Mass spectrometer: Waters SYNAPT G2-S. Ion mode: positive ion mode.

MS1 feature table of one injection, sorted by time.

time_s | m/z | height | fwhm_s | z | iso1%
1338 | 315.1768 | 4.1e2 | 49 | - | -
1338 | 677.4563 | 3.4e2 | 24 | - | -
1342 | 541.2519 | 7.8e2 | 25 | - | -
1342 | 708.1308 | 6.4e2 | 83 | - | -
1342 | 775.6078 | 6.1e2 | 61 | - | -
1342 | 381.1102 | 5.8e2 | 37 | - | -
1342 | 685.4310 | 5.5e2 | 24 | - | -
1342 | 489.3234 | 5.5e2 | 29 | - | -
1342 | 702.4191 | 5.1e2 | 49 | - | -
1342 | 621.3597 | 4.6e2 | 53 | - | -
1342 | 672.5307 | 4.1e2 | 29 | - | -
1342 | 759.5531 | 4.0e2 | 54 | - | -
1346 | 835.5835 | 7.4e2 | 29 | - | -
1346 | 290.2072 | 6.7e2 | 205 | - | -
1346 | 753.4655 | 5.9e2 | 57 | - | -
1346 | 431.3924 | 5.6e2 | 110 | - | -
1346 | 326.9652 | 5.2e2 | 49 | - | -
1346 | 776.5724 | 5.2e2 | 57 | - | -
1346 | 706.4900 | 4.2e2 | 29 | - | -
1346 | 820.7371 | 3.7e2 | 37 | - | -
1351 | 473.3229 | 7.6e2 | 66 | - | -
1351 | 635.4102 | 7.2e2 | 127 | - | -
1351 | 696.6531 | 6.3e2 | 37 | - | -
1351 | 782.1384 | 6.2e2 | 90 | - | -
1351 | 837.2224 | 6.1e2 | 25 | - | -
1351 | 371.3247 | 6.0e2 | 108 | - | -
1351 | 773.5862 | 4.5e2 | 90 | - | -
1351 | 811.5982 | 4.3e2 | 46 | - | -
1351 | 116.8917 | 4.1e2 | 49 | - | -
1351 | 144.9280 | 3.8e2 | 49 | - | -
1351 | 633.4285 | 3.4e2 | 29 | - | -
1354 | 831.6894 | 1.0e3 | 37 | - | -
1354 | 789.6169 | 9.7e2 | 61 | - | -
1354 | 696.6427 | 9.3e2 | 91 | - | -
1354 | 703.5057 | 6.2e2 | 25 | - | -
1354 | 485.3585 | 5.9e2 | 42 | - | -
1354 | 693.4383 | 5.5e2 | 36 | - | -
1354 | 822.7491 | 4.8e2 | 69 | - | -
1354 | 207.1853 | 4.6e2 | 32 | - | -
1354 | 256.2623 | 4.4e2 | 34 | - | -
1359 | 665.4198 | 7.8e2 | 233 | - | -
1359 | 120.1022 | 6.8e2 | 205 | - | -
1359 | 359.2385 | 6.3e2 | 115 | - | -
1359 | 173.0782 | 4.8e2 | 20 | - | -
1359 | 689.4833 | 4.5e2 | 37 | - | -
1359 | 389.1917 | 4.2e2 | 61 | - | -
1359 | 218.1083 | 4.0e2 | 32 | - | -
1359 | 416.0369 | 3.8e2 | 15 | - | -
1359 | 146.1656 | 3.6e2 | 49 | - | -
1363 | 483.1746 | 8.0e2 | 91 | - | -
1363 | 828.6507 | 5.4e2 | 36 | - | -
1363 | 831.6205 | 5.3e2 | 54 | - | -
1366 | 782.1439 | 1.1e3 | 83 | - | -
1366 | 388.3983 | 5.3e2 | 41 | - | -
1366 | 335.3398 | 4.7e2 | 91 | - | -
1366 | 370.3860 | 4.5e2 | 37 | - | -
1371 | 818.6723 | 7.9e2 | 144 | - | -
1371 | 665.4583 | 7.8e2 | 132 | - | -
1371 | 745.5539 | 6.6e2 | 25 | - | -
1371 | 251.0468 | 5.2e2 | 66 | - | -
1371 | 283.0490 | 4.3e2 | 41 | - | -
1375 | 512.4144 | 6.5e2 | 111 | - | -
1375 | 813.5966 | 6.4e2 | 32 | - | -
1375 | 372.6575 | 4.4e2 | 41 | - | -
1375 | 355.2180 | 4.4e2 | 44 | - | -
1375 | 776.5832 | 3.8e2 | 25 | - | -
1379 | 707.1192 | 1.2e3 | 42 | - | -
1379 | 331.2026 | 1.0e3 | 41 | - | -
1379 | 564.3628 | 6.4e2 | 25 | - | -
1379 | 734.5310 | 6.0e2 | 93 | - | -
1379 | 315.1791 | 4.7e2 | 29 | - | -
1379 | 703.4252 | 4.2e2 | 37 | - | -
1379 | 566.6223 | 4.2e2 | 29 | - | -
1383 | 679.4402 | 7.0e2 | 196 | - | -
1383 | 696.4328 | 6.4e2 | 206 | - | -
1383 | 125.0260 | 5.7e2 | 111 | - | -
1383 | 342.0174 | 4.5e2 | 61 | - | -
1388 | 787.5973 | 1.1e3 | 25 | 1 | 76
1388 | 688.1863 | 1.0e3 | 29 | - | -
1388 | 312.3649 | 8.8e2 | 46 | - | -
1388 | 537.4881 | 5.6e2 | 49 | - | -
1388 | 649.4258 | 5.5e2 | 192 | - | -
1388 | 270.3148 | 4.8e2 | 37 | - | -
1388 | 792.6735 | 4.3e2 | 29 | - | -
1388 | 577.3344 | 4.1e2 | 66 | - | -
1388 | 179.0350 | 3.9e2 | 29 | - | -
1388 | 435.2493 | 3.4e2 | 46 | - | -
1391 | 561.3725 | 8.3e2 | 99 | - | -
1391 | 465.3402 | 7.7e2 | 25 | - | -
1391 | 761.5692 | 7.2e2 | 49 | - | -
1391 | 830.6783 | 6.9e2 | 37 | - | -
1391 | 407.3359 | 5.3e2 | 41 | - | -
1391 | 837.5676 | 5.2e2 | 95 | - | -
1391 | 389.2508 | 4.8e2 | 66 | - | -
1391 | 301.0734 | 4.7e2 | 36 | - | -
1395 | 845.6781 | 8.9e2 | 25 | - | -
1395 | 733.5421 | 5.8e2 | 86 | - | -
1395 | 686.4405 | 5.8e2 | 36 | - | -
1395 | 760.5665 | 5.8e2 | 29 | - | -
1395 | 345.1656 | 5.7e2 | 29 | - | -
